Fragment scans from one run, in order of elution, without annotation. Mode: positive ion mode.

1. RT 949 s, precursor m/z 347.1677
71.051 156
109.102 173
127.116 122
187.037 117
187.068 111
189.056 795
203.069 176
207.066 410
229.085 162
229.125 178
231.106 201
241.128 129
243.097 305
255.097 232
285.185 134
311.165 434
329.177 999
330.181 291

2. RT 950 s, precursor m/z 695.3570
109.101 106
189.054 158
207.065 440
221.081 146
231.096 103
237.073 96
243.132 99
259.133 315
271.135 95
273.107 117
311.163 204
313.175 848
314.180 175
329.174 634
330.177 167
331.191 999
332.193 184
347.183 355

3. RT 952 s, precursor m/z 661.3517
111.118 98
189.054 189
207.065 999
208.069 135
219.060 96
221.080 272
229.078 51
235.096 104
247.096 136
261.116 76
271.127 68
275.122 61
313.176 300
314.182 59
315.186 65
331.190 961
332.193 268
661.357 52

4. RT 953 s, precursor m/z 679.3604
69.069 123
109.101 92
111.116 168
189.063 100
207.064 999
208.067 181
221.081 174
237.073 204
249.113 92
295.162 93
313.175 351
314.185 141
329.173 201
331.189 502
347.177 98
349.197 359
350.201 97
351.198 86

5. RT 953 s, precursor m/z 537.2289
69.071 47
189.055 472
190.061 75
207.065 999
208.066 137
313.181 56
347.178 41

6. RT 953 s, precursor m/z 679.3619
69.069 139
109.100 100
111.116 225
191.070 105
207.065 999
208.067 140
219.064 109
221.079 162
237.075 220
313.180 370
315.198 88
329.173 135
331.191 685
332.192 182
347.184 88
349.198 482
350.198 107
679.369 116

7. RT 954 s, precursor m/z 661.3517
111.116 95
189.052 86
207.066 999
208.071 182
217.084 41
219.071 81
221.079 244
222.085 50
229.086 76
233.077 54
235.103 60
247.095 116
261.117 64
275.129 72
313.179 299
314.189 58
331.190 991
332.196 198

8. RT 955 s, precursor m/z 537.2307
189.053 415
190.056 40
191.070 44
207.064 999
208.067 155
313.177 43

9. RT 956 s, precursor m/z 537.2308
189.054 437
190.060 60
207.064 999
208.069 109

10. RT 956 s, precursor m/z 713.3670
109.100 76
123.116 52
127.111 151
207.064 219
221.077 43
311.159 53
319.193 101
329.173 700
330.178 178
331.188 53
347.185 999
348.186 202
349.196 61

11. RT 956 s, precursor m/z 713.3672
123.116 41
127.111 129
207.064 167
221.079 51
249.108 48
273.111 45
319.191 86
329.173 783
330.177 155
331.188 41
347.183 999
348.190 212

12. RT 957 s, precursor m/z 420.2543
69.069 95
81.071 85
109.100 106
161.093 176
162.097 60
173.097 68
175.113 210
176.121 56
203.107 56
218.122 73
225.128 70
227.145 207
240.142 68
245.151 65
269.160 70
283.206 999
284.211 234
325.217 67

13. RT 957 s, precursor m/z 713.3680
109.101 59
127.112 141
207.065 160
221.080 57
249.114 47
319.189 82
329.174 764
330.178 156
331.186 43
347.185 999
348.190 217

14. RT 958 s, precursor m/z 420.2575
81.066 121
109.099 136
159.078 84
161.097 140
173.093 88
175.110 246
185.096 70
199.108 101
201.141 85
203.109 90
215.143 87
217.128 74
227.143 195
241.151 113
269.150 72
283.205 999
284.208 239
325.215 144

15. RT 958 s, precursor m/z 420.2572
69.069 59
81.069 66
95.086 58
109.103 108
159.079 76
161.096 99
173.097 58
175.111 264
185.097 60
213.118 53
227.144 226
241.157 81
243.130 66
269.159 60
283.204 999
284.209 231
301.216 54
325.218 62

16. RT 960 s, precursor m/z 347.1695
71.048 193
81.068 122
109.099 127
127.113 154
187.042 121
189.054 768
190.054 141
203.070 212
207.065 433
229.122 138
231.099 209
243.099 377
255.103 148
257.118 130
285.194 137
311.162 414
329.174 999
330.176 183

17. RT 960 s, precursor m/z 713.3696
109.101 40
127.112 182
207.066 186
221.080 58
249.113 48
319.189 72
329.175 807
330.179 173
331.191 50
347.185 999
348.187 237

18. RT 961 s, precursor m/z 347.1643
109.099 351
127.113 175
187.043 133
189.054 780
190.062 122
203.067 158
207.065 392
215.104 199
229.114 150
231.100 219
243.101 262
255.099 148
269.112 121
311.164 455
312.160 181
329.175 999
330.173 208
331.176 116

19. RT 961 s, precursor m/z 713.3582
109.101 68
127.112 103
207.065 176
249.112 43
319.192 82
329.175 714
330.175 144
331.191 61
347.184 999
348.190 238

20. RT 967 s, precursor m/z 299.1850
98.085 42
197.095 124
197.129 57
201.118 42
224.115 44
225.128 423
226.129 148
239.145 999
240.143 320
257.123 46
281.191 168

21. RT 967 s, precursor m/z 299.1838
183.077 42
197.097 156
225.128 519
226.131 107
239.143 999
240.143 166
281.185 154

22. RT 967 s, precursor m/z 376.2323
69.069 54
109.100 224
123.110 54
159.082 52
171.075 59
173.092 55
197.096 66
225.128 273
226.123 93
229.163 51
233.115 51
239.142 999
240.146 189
243.151 67
281.188 450
282.191 107
299.199 376
341.207 69

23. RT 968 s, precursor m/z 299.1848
197.094 118
225.127 465
226.130 140
239.143 999
239.218 41
240.146 137
255.184 40
281.188 173

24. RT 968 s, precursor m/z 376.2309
69.066 80
81.074 60
109.103 137
110.104 61
197.124 56
199.118 69
219.108 75
225.129 420
226.130 113
229.157 109
239.141 999
240.146 237
245.124 52
281.189 498
282.186 142
299.202 412
300.207 72
302.184 62

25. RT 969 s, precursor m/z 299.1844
173.113 42
184.089 48
197.094 139
225.127 592
226.131 157
239.144 999
240.145 230
281.188 159
282.192 45

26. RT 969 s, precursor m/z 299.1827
183.080 42
197.092 104
225.126 534
226.135 53
239.141 999
240.149 180
281.190 142

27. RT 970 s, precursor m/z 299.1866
183.074 44
197.093 166
197.128 64
214.098 49
225.127 446
226.131 140
239.142 999
240.147 229
255.177 70
281.188 179
282.196 70

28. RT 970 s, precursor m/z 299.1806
81.071 69
93.087 48
121.106 63
197.098 145
198.095 52
215.100 55
224.119 43
225.129 443
226.134 97
229.203 54
239.141 999
239.248 68
240.148 106
241.147 91
253.155 89
281.184 139

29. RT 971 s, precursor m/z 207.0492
77.036 123
79.054 198
91.052 96
93.069 148
103.054 119
105.070 619
106.073 86
107.082 57
115.052 255
133.064 619
134.070 43
143.047 199
161.060 794
162.064 78
171.044 43
189.055 999
190.057 115

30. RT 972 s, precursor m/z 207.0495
77.041 42
79.053 116
91.053 77
93.070 150
103.054 66
105.069 520
106.072 64
115.053 134
121.063 58
133.064 438
134.066 60
143.049 142
161.059 559
162.063 51
189.054 999
190.055 113

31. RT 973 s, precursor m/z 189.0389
77.038 241
79.054 382
80.058 52
91.054 127
93.073 49
103.052 241
105.069 999
106.077 70
115.055 272
116.059 76
118.042 99
133.064 435
134.080 64
143.052 77
161.057 165

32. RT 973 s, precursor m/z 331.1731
69.070 249
163.039 125
189.054 999
190.058 119
201.055 194
203.070 412
207.066 458
215.071 104
217.085 128
221.081 207
229.086 323
231.101 89
231.132 131
243.102 110
247.094 132
257.116 139
313.180 439
314.181 91

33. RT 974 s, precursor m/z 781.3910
207.065 999
208.070 149
219.067 44
221.082 70
235.098 54
247.099 47
331.191 804
332.193 144

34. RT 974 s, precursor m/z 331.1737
69.070 208
163.037 110
189.054 999
190.057 114
201.054 165
203.070 348
207.065 481
215.069 116
217.085 114
221.080 179
229.086 307
231.102 82
231.137 82
243.100 110
247.097 112
257.116 129
313.178 439
314.184 90

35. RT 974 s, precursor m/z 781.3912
189.054 49
207.065 999
208.068 145
221.081 77
247.095 43
313.176 43
331.188 877
332.192 175

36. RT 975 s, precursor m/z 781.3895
207.065 999
208.068 133
219.062 44
221.080 67
235.098 49
247.098 47
331.190 712
332.195 118

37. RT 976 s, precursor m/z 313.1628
67.052 351
81.070 529
109.094 655
159.076 999
169.101 443
175.076 377
189.057 384
205.085 357
215.071 483
215.118 589
229.122 384
231.114 351
235.104 344
253.149 562
255.161 364
257.118 522
270.158 364
295.170 681

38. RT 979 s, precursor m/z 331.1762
69.070 224
163.037 95
189.054 999
190.056 95
201.054 161
203.069 369
207.064 568
215.069 109
217.085 92
221.080 205
229.086 333
231.102 118
231.133 92
243.100 98
247.097 110
257.117 135
313.178 434
314.180 95

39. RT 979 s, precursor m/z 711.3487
81.071 58
99.079 93
109.099 148
127.106 84
207.070 217
221.076 87
221.110 70
273.117 181
291.120 160
311.170 131
319.183 133
327.164 74
329.173 999
330.183 163
347.186 745
348.188 158
348.263 77
675.349 58

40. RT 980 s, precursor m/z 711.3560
99.082 82
109.102 127
207.065 173
233.077 53
246.151 56
247.089 53
273.113 140
291.128 118
292.115 66
311.165 148
319.191 84
329.171 999
330.185 204
347.186 498
348.192 117
348.263 53
480.414 60
693.364 102

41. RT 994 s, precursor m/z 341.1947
196.093 64
197.092 192
210.102 41
211.108 52
225.128 538
226.132 104
238.141 43
239.142 999
240.145 139
281.190 167
282.203 65

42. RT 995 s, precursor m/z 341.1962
189.097 53
197.099 101
225.126 362
226.126 84
239.143 999
240.147 204
266.164 48
281.192 166
282.183 67
299.209 48

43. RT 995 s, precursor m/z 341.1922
189.130 61
197.095 92
225.126 366
239.142 999
240.147 136
281.192 190
282.190 46

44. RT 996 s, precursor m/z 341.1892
83.049 56
189.092 61
197.095 94
225.129 410
226.128 66
239.139 999
239.219 66
240.144 207
253.140 59
277.107 51
281.186 276
282.199 74

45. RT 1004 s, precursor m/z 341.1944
197.099 103
225.127 385
226.131 61
239.142 999
240.145 170
281.191 223
282.193 76

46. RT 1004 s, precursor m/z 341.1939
197.094 57
225.127 380
226.130 113
239.142 999
240.144 226
281.189 228
282.193 44

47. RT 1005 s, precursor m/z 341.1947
197.094 82
225.128 409
226.134 81
239.143 999
240.145 194
281.191 198
282.194 54

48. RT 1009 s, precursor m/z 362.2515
81.068 49
145.101 155
146.102 67
157.107 88
159.115 278
169.100 324
171.114 63
173.094 197
183.115 126
197.138 119
199.153 50
211.148 999
212.148 176
213.150 54
225.161 103
267.209 335
268.207 90

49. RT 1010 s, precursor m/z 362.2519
145.104 184
156.095 63
157.097 82
159.116 384
169.100 314
173.094 181
183.111 140
197.129 161
199.151 55
211.148 999
212.163 205
225.161 172
226.183 63
229.152 61
229.188 58
243.099 53
267.209 403
268.213 87

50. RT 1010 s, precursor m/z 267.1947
55.065 46
95.082 70
145.103 68
155.088 155
156.093 58
157.102 102
169.100 999
170.117 99
183.118 166
185.130 57
197.134 178
199.147 58
211.149 367
212.157 150
224.150 45
225.165 121
226.161 45

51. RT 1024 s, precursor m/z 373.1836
69.069 268
189.055 118
203.070 144
207.065 285
221.081 232
229.086 154
231.101 167
231.135 108
243.104 125
245.076 200
245.116 165
247.091 139
257.114 124
287.126 158
313.180 999
314.180 263
331.186 113
355.190 253

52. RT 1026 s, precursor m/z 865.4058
225.833 51
249.080 219
250.075 94
271.867 59
331.191 140
355.201 112
356.207 65
373.196 999
374.200 264

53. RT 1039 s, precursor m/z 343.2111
69.072 65
109.104 113
157.091 87
159.078 191
161.091 163
175.110 337
185.098 107
187.111 69
199.109 103
201.130 97
213.131 104
215.144 125
219.099 80
227.141 303
241.156 140
268.181 96
283.203 999
284.208 114

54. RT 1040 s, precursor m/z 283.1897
81.069 282
159.079 349
161.094 407
171.083 297
173.094 324
175.111 536
185.094 999
186.100 219
187.110 301
199.112 643
201.130 357
212.118 211
213.128 784
214.132 286
227.142 987
228.147 218
241.161 902
242.159 304

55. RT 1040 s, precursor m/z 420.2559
95.085 70
159.084 75
161.095 170
173.096 62
175.110 643
176.114 94
185.098 127
187.104 66
199.116 61
213.122 86
215.141 71
219.101 360
220.111 80
227.142 379
228.142 83
241.163 67
283.206 999
284.213 154

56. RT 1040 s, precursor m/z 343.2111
81.070 61
95.086 93
109.103 142
159.082 79
161.092 100
173.095 64
175.111 388
185.096 288
187.110 100
199.113 154
201.127 56
213.127 109
215.142 131
219.099 111
227.144 210
241.157 145
283.205 999
284.210 207

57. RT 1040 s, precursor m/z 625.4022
159.078 80
161.095 218
173.096 94
175.111 83
201.129 83
213.128 143
215.146 144
227.146 170
229.157 134
269.192 82
279.179 71
281.189 135
283.207 203
441.278 250
501.300 72
565.403 999
566.407 561
567.406 86

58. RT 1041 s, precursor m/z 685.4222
159.080 71
161.097 191
213.125 100
215.145 94
229.156 113
241.156 73
281.190 234
283.205 331
284.203 116
297.220 91
441.278 416
442.272 140
501.297 134
565.405 999
566.404 432
567.407 85
625.427 339
626.428 202

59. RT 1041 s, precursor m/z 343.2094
81.069 50
95.088 55
109.101 148
159.083 128
161.095 86
171.080 63
173.094 104
175.112 299
185.097 225
199.110 134
213.127 170
215.145 99
219.107 53
227.143 285
228.148 69
241.162 108
283.205 999
284.209 240

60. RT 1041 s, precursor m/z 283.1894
81.069 218
95.084 218
159.082 211
161.096 424
171.080 209
173.096 353
175.111 665
185.096 953
187.111 184
189.130 191
199.111 530
201.126 239
212.120 177
213.126 763
215.141 195
227.142 999
228.149 267
241.158 859

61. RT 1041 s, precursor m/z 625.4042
159.079 77
161.096 156
201.126 104
213.127 107
215.141 122
227.144 98
229.158 113
239.144 60
241.162 60
269.188 72
281.189 131
283.204 176
295.203 59
441.279 200
501.295 100
565.399 999
566.403 432
567.407 96

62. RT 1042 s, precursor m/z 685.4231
161.096 193
213.127 87
215.141 70
219.100 51
227.145 78
229.157 68
281.189 183
283.204 383
284.208 73
297.225 54
441.276 361
442.281 96
501.298 111
565.401 999
566.406 428
567.406 92
625.425 319
626.426 140

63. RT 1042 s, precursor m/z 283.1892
81.070 239
95.086 199
159.081 230
161.096 366
171.080 333
173.095 380
175.112 508
185.096 963
187.112 261
199.111 401
201.126 242
213.127 740
214.130 185
227.142 999
228.144 314
241.157 860
242.164 235
268.182 184

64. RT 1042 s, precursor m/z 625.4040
161.096 155
175.110 58
201.127 66
213.127 108
215.141 103
227.142 84
229.159 88
239.143 51
241.157 59
269.189 80
281.188 127
283.206 142
295.205 52
441.277 138
501.296 80
565.402 999
566.406 420
567.409 70

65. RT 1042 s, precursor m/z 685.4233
159.080 54
161.096 217
213.126 78
215.141 98
227.142 54
229.157 84
281.188 208
283.204 417
284.208 76
297.221 65
441.278 388
442.277 96
501.300 107
565.401 999
566.405 415
567.407 71
625.419 313
626.427 154

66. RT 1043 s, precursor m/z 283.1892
81.069 220
95.085 224
109.101 241
159.081 198
161.096 442
171.080 297
173.095 372
175.111 695
185.096 887
186.101 227
187.111 260
189.126 273
199.111 636
213.126 799
215.140 206
227.143 999
228.149 294
241.158 993

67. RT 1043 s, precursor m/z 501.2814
159.082 200
161.096 433
173.096 530
175.111 143
201.127 273
213.126 253
215.143 235
225.128 200
227.141 315
228.145 87
229.160 138
239.145 139
267.174 77
269.192 105
317.147 152
385.216 86
441.278 999
442.282 367

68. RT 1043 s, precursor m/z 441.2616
159.081 817
173.095 865
175.111 149
201.127 722
202.124 251
213.124 241
215.146 887
225.127 578
226.128 159
227.141 999
227.186 273
228.143 266
229.154 296
239.141 221
281.188 207
317.155 136
343.161 193
371.208 141

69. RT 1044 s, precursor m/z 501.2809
159.080 199
161.096 396
173.096 524
175.110 109
201.127 294
213.127 197
215.142 271
225.124 203
227.144 285
229.158 153
239.142 193
269.191 89
317.153 142
329.151 82
331.166 75
385.214 95
441.277 999
442.280 337

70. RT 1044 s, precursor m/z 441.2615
159.081 487
161.099 119
173.092 613
175.107 91
187.110 130
197.081 89
201.126 831
202.124 121
213.127 126
215.143 588
225.128 307
227.142 999
228.145 178
229.159 234
269.195 91
317.145 171
343.173 134
385.214 121

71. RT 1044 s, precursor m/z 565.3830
123.115 371
159.083 544
161.097 733
175.109 386
201.124 381
213.128 807
215.143 812
225.127 371
227.139 683
229.161 549
241.157 812
255.172 400
281.190 788
283.214 999
297.212 355
441.270 912
442.285 515
443.298 541

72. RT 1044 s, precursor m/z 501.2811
159.080 259
161.097 355
173.096 570
174.098 82
175.110 140
199.110 109
201.126 258
213.127 213
215.145 204
225.125 197
227.143 324
229.159 111
239.141 165
269.190 111
281.189 78
317.156 120
441.278 999
442.281 301

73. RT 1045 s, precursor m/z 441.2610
145.066 147
159.079 453
161.094 211
173.096 448
199.113 112
201.130 681
202.134 137
215.142 502
225.127 388
227.140 999
228.154 107
239.143 136
241.155 141
253.162 109
267.178 101
295.198 101
317.143 108
343.161 105

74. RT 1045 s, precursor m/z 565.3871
123.122 491
159.079 373
161.099 469
175.109 390
199.110 414
201.128 596
213.125 538
215.148 387
227.147 601
229.162 596
230.164 354
241.151 629
269.188 456
281.188 999
283.210 596
441.280 892
442.296 384
444.286 316

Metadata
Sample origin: Eremophila microtheca
MS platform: micrOTOF-Q II
Study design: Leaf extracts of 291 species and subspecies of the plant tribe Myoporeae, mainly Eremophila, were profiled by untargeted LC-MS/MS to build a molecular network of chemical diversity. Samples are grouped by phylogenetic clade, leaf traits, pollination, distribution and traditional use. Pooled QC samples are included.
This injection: setting: eremean; material: leaf extract; phylogenetic clade: h14
Data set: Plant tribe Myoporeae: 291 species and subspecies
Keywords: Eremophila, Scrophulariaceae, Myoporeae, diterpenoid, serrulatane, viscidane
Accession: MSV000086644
